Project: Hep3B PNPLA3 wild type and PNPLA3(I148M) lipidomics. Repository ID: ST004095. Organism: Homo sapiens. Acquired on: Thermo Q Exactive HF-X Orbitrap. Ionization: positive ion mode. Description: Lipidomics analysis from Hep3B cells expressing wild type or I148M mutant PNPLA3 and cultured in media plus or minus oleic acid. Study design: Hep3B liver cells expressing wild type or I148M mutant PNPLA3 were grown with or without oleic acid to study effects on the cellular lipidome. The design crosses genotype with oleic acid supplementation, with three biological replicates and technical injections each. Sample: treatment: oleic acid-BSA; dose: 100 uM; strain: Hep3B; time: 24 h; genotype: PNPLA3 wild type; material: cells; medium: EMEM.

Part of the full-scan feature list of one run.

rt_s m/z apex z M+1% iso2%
53 217.104 1.8e7 1 8 1
57 209.201 9.6e6 1 17 -
67 460.269 6.1e7 1 30 6
67 432.238 2.8e7 1 28 4
67 459.248 1.6e7 1 28 5
68 415.211 5.6e7 1 27 4
71 437.193 8.3e6 1 24 -
99 279.159 8.3e6 1 17 2
148 372.347 1.7e7 1 24 3
154 496.339 1.0e8 1 27 5
162 464.358 1.4e7 1 25 4
163 529.399 1.5e8 1 30 5
163 528.393 9.6e6 - - -
165 522.355 4.6e7 1 29 5
166 487.352 1.5e7 1 26 5
168 480.308 8.5e6 1 27 4
225 400.378 1.6e7 1 27 4
238 526.377 9.1e6 - - -
241 524.371 1.6e8 1 30 -
241 546.352 9.4e6 1 30 6
243 482.324 1.6e7 1 26 6
339 436.341 8.5e6 1 32 -
345 391.284 1.1e8 1 26 4
345 413.266 6.5e7 1 28 4
345 803.542 4.0e7 1 53 16
345 429.240 2.7e7 1 27 6
345 454.292 1.9e7 1 28 4
345 798.587 9.4e6 1 52 17
372 701.619 2.2e7 1 49 22
373 681.650 1.0e7 1 50 12
394 681.650 1.0e7 1 47 12
429 701.619 3.0e7 1 50 -
536 838.559 2.3e7 1 51 15
536 339.289 1.1e7 1 24 3
536 385.273 8.9e6 1 28 4
538 675.543 9.3e7 1 42 10
549 778.537 2.7e7 1 48 -
552 701.559 1.7e8 1 44 10
552 678.506 7.7e7 1 42 9
552 723.541 1.2e7 1 48 9
555 736.491 8.9e6 1 50 13
565 804.553 8.5e7 1 51 14
565 762.506 2.4e7 1 46 15
569 704.522 1.6e8 1 43 11
569 726.504 1.2e7 1 41 -
570 754.537 3.4e7 1 46 -
572 926.574 1.1e7 1 55 15
576 808.511 1.4e7 1 51 13
580 830.569 8.7e6 - - -
583 834.527 2.6e7 1 59 18
583 752.519 1.4e7 1 48 -
585 876.559 2.9e7 1 49 15
585 599.503 2.5e7 1 44 10
585 859.532 1.0e7 1 59 14
587 738.506 2.0e7 1 45 11
589 731.541 9.9e7 - - -
591 689.559 1.4e8 1 42 10
592 730.537 2.2e8 - - -
592 625.518 1.5e8 1 46 11
592 732.544 2.6e7 - - -
592 575.503 8.8e6 1 44 12
592 907.530 8.7e6 1 53 18
593 902.574 1.9e8 1 53 15
593 885.548 6.1e7 1 53 16
596 792.553 1.0e7 1 51 -
598 784.512 9.2e6 1 49 13
602 692.522 2.7e7 1 42 11
603 756.553 6.4e7 1 47 13
604 810.527 3.0e7 1 46 15
610 780.553 2.6e8 1 49 -
610 1024.677 2.4e7 1 61 23
610 802.535 1.8e7 1 51 -
615 806.569 2.5e8 1 52 15
615 828.551 1.7e7 1 53 -
616 738.506 4.8e7 1 47 17
620 718.538 5.7e7 1 47 11
620 768.554 1.9e7 1 50 -
623 764.522 1.5e8 1 48 13
624 685.624 5.1e7 1 49 -
627 667.613 1.1e7 1 50 14
628 665.655 1.2e7 1 49 -
629 794.570 2.2e7 1 47 14
629 904.590 1.6e7 1 54 15
629 627.534 1.3e7 1 42 10
631 744.553 5.6e7 1 45 12
632 339.289 7.0e7 1 25 3
632 792.574 5.1e7 1 45 -
632 775.548 1.9e7 1 46 15
635 752.521 1.0e7 1 43 -
636 706.583 2.7e7 - - -
636 703.632 1.0e7 1 43 -
637 1406.141 2.0e7 1 89 41
640 703.574 1.4e9 1 43 11
640 570.547 4.8e7 1 37 7
640 759.587 3.0e7 1 47 12
641 725.556 4.8e7 1 45 12
642 685.624 2.6e7 1 49 12
642 1509.137 9.1e6 1 111 42
643 770.569 1.4e7 1 46 13
644 806.569 7.0e8 1 52 15
